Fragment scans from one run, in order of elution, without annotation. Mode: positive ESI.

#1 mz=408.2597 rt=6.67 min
m/z	Intensity (%)
95.1075	12
99.1063	18
109.1240	12
111.0891	16
113.0793	20
115.0822	11
123.0427	11
199.0213	13
215.2318	12
278.1194	39
334.2012	13
345.1581	73
348.3736	16
352.1996	14
363.1823	100
373.3615	16
390.2500	86
391.3147	23

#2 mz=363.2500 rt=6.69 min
m/z	Intensity (%)
99.0953	26
148.9449	17
246.9688	100
265.1463	18
318.2612	6
345.2347	34
346.2769	6

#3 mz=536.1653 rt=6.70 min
m/z	Intensity (%)
147.0659	3
149.0451	55
167.0557	13
221.0847	12
223.0639	10
225.0434	4
239.0952	7
281.0517	74
299.0624	100
326.9650	6
341.0184	10
344.9771	23
359.0294	14
415.0374	45

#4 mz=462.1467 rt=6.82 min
m/z	Intensity (%)
381.2549	3
399.2375	6
417.2729	10
444.4110	11
445.1183	100

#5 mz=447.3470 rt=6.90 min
m/z	Intensity (%)
141.0662	69
149.0201	6
254.0915	4
273.2546	8
287.6969	5
289.0879	100
307.2531	32
343.2787	4
383.4245	3
384.1709	12
387.3141	4
389.1955	3
402.3000	6
411.3446	3
429.2632	16
430.2021	13
431.1001	88
432.0446	3

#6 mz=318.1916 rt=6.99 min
m/z	Intensity (%)
113.0452	22
255.1688	12
273.2505	8
300.2504	13
301.1530	100

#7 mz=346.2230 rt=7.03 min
m/z	Intensity (%)
113.0174	74
283.1994	13
301.1354	100
301.9886	3
328.2457	12
329.2573	9

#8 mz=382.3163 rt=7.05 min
m/z	Intensity (%)
103.0160	100
175.0585	49
269.1181	6
319.2350	5
322.0767	7
323.0922	3
324.4037	4
329.3245	5
337.2033	42
338.3643	5
340.2537	5
347.2498	11
354.2092	3
364.2238	32
365.2719	25

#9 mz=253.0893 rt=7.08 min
m/z	Intensity (%)
99.0277	5
137.0656	5
147.0844	5
150.9494	5
169.0715	5
183.1552	4
193.0344	7
195.0230	18
197.1512	14
207.1176	22
209.0443	7
210.0429	4
211.1102	43
217.1769	40
225.2501	4
235.2363	100
236.2991	7

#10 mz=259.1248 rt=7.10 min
m/z	Intensity (%)
149.1975	5
155.0524	7
175.1340	13
185.0196	26
187.8593	6
199.0640	33
199.7845	10
201.1127	11
203.0804	41
204.0580	8
205.0889	7
213.2195	11
215.9469	24
216.8468	9
218.0035	15
227.1531	35
241.2294	100
242.1219	28

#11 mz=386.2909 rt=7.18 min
m/z	Intensity (%)
85.0490	14
95.0853	9
123.0936	6
145.0024	25
165.0938	25
183.1055	63
189.1183	11
207.0312	10
225.2192	5
305.2369	6
309.2061	11
323.1527	19
326.2245	6
327.2619	39
341.0608	55
368.2672	25
369.2626	18
386.2963	100

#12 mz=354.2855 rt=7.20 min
m/z	Intensity (%)
103.0575	100
175.0244	74
309.1570	7
336.2630	8
337.2087	38

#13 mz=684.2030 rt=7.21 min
m/z	Intensity (%)
149.0450	35
167.0557	5
221.0845	40
223.0633	5
225.0428	32
239.0946	18
281.0524	10
285.0099	21
299.0620	17
341.0180	67
355.0701	57
359.0287	100
400.9854	11
418.9952	6
429.0892	36
475.0065	6

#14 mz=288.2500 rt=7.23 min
m/z	Intensity (%)
106.0864	100
177.0674	4
178.0708	11
227.2007	32
270.2424	4
288.2534	54

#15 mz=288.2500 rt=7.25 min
m/z	Intensity (%)
88.1059	12
106.0845	100
225.0915	3
226.2044	5
227.1667	27
243.1762	5
270.1523	8
271.0998	14

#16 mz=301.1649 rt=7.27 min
m/z	Intensity (%)
195.1154	6
199.0818	11
219.0950	5
231.1688	7
238.0837	6
240.1652	100
241.2333	14
241.9832	6
242.9027	10
245.1320	13
255.2949	27
256.1495	24
256.8524	19
259.2502	11
259.9519	18
265.1752	24
283.1761	85
284.2857	13

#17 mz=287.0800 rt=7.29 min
m/z	Intensity (%)
97.0555	4
173.1565	3
176.9819	100
227.0758	13
229.1835	5
231.0486	4
245.2174	6
251.1761	4
258.2767	3
269.1464	31
270.1851	10

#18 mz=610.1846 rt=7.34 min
m/z	Intensity (%)
149.0450	19
167.0554	5
221.0844	30
225.0430	3
239.0948	14
266.9989	7
281.0513	16
285.0099	39
299.0620	25
344.9764	6
355.0702	100
400.9851	12
415.0367	9
418.9969	8
425.3288	4

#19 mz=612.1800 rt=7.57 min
m/z	Intensity (%)
149.0451	19
221.0847	26
223.0809	12
239.0950	9
241.0917	9
281.0527	10
283.0492	8
285.0105	21
286.0106	9
287.0070	17
299.0620	16
300.0609	7
301.0601	11
355.0702	55
356.0706	35
357.0680	100
402.9823	13
417.0347	12

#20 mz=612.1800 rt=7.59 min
m/z	Intensity (%)
221.0374	4
222.0476	3
280.9897	7
283.0137	5
355.0402	59
356.0115	31
357.0067	100
371.0848	3
372.0457	4
373.1342	4
427.3816	5
531.3177	4
549.3950	6
556.1997	6
567.0623	5
579.0703	9
594.1641	7
595.1400	12

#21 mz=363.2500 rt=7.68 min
m/z	Intensity (%)
99.0484	32
148.9598	24
167.0325	3
233.1155	3
245.3093	4
247.0020	100
265.1046	19
282.2386	4
300.2331	4
303.0580	4
305.1231	4
318.2514	6
321.3627	3
327.3037	3
345.2187	39
346.0804	11

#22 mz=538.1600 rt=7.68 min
m/z	Intensity (%)
149.0450	75
150.0432	8
151.0417	24
167.0553	17
221.0850	15
223.0634	9
281.0516	59
282.0513	27
283.0485	76
299.0621	75
300.0633	34
301.0593	100
343.0161	13
344.9757	11
346.9747	32
361.0277	14
416.0408	10
417.0355	72

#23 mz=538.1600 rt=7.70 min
m/z	Intensity (%)
280.9878	8
282.0286	4
283.0019	13
505.0366	36
520.1348	8
521.1107	100

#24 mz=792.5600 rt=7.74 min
m/z	Intensity (%)
605.6565	12
606.6143	13
607.6371	100
651.7016	10
774.4783	5
775.5300	3

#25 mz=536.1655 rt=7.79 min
m/z	Intensity (%)
147.0657	3
149.0450	58
167.0556	13
221.0844	11
223.0638	10
225.0431	5
239.0951	5
281.0515	74
299.0622	100
326.9661	6
341.0185	10
344.9767	26
359.0291	15
415.0372	38

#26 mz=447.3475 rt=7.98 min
m/z	Intensity (%)
85.1180	7
141.0637	31
149.0138	4
288.2314	5
289.1397	49
307.2049	12
384.2675	3
391.1208	100
392.1447	12
402.2521	7
429.3061	6
430.2722	10
431.1502	32

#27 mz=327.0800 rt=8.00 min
m/z	Intensity (%)
175.0090	10
250.9729	100
291.2852	4
309.2719	15

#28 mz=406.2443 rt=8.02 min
m/z	Intensity (%)
95.1300	12
100.1009	22
113.0059	12
123.1081	20
125.0891	18
127.0812	11
137.0396	14
187.1805	11
262.0501	12
276.2191	42
325.2567	14
343.2367	56
346.2374	19
361.1771	100
371.2941	10
387.3961	16
388.3303	67
389.1828	27

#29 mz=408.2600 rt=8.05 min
m/z	Intensity (%)
97.1116	15
113.0641	13
123.1550	10
156.8761	7
193.0845	8
278.2524	16
295.0164	13
327.3010	6
334.3093	8
345.2094	38
349.3677	13
350.2119	9
363.2899	57
364.2907	11
377.1769	7
390.3081	100
391.2392	23
408.2648	7

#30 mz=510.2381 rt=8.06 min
m/z	Intensity (%)
184.0735	4
331.1310	49
369.1837	8
377.0921	25
387.1938	74
409.1186	24
433.1545	100
465.1806	73

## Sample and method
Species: Mus musculus
Instrument: LTQ Orbitrap Velos
Preparation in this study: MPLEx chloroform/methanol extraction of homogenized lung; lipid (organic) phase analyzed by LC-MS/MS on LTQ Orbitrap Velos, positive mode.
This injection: material: lung; method: lipidomics LC-MS/MS positive mode, LTQ Orbitrap Velos; time: 1 days
Data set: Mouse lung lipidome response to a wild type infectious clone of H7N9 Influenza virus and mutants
